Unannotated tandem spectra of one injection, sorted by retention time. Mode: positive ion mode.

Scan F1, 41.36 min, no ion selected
- 913.6 | 100
- 922.8 | 100

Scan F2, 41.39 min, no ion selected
- 577.3 | 100

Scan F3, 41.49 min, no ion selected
- 735.7 | 100
- 804.1 | 100
- 804.9 | 100

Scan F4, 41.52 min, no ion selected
- 565.0 | 100

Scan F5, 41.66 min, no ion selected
- 818.7 | 100
- 773.2 | 50
- 802.0 | 50
- 817.7 | 50
- 820.2 | 50

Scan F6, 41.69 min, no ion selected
- 689.9 | 100

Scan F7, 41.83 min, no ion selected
- 818.5 | 100
- 750.8 | 50
- 819.8 | 50
- 822.6 | 50

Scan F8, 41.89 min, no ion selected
- 680.8 | 100
- 698.6 | 100

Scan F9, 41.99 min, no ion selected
- 819.2 | 100
- 721.4 | 50
- 747.7 | 50
- 766.2 | 50
- 793.5 | 50
- 817.1 | 50
- 820.3 | 50

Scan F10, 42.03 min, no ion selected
- 867.5 | 100
- 1024.9 | 100

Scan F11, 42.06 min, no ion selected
- 747.3 | 100
- 749.0 | 100

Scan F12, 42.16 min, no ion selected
- 752.8 | 100
- 792.8 | 67
- 739.0 | 33
- 766.9 | 33
- 791.7 | 33
- 801.1 | 33
- 818.2 | 33
- 819.1 | 33
- 819.5 | 33
- 819.7 | 33

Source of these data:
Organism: Mus musculus
Acquired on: ABI Sciex 4000 QTrap
This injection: method: reversed phase, PE detection; material: cultured mouse embryonic fibroblasts; chromatography: Reversed phase; Aquity BEH C18 (150 × 1.0 mm, 1.7 μm)
Dataset: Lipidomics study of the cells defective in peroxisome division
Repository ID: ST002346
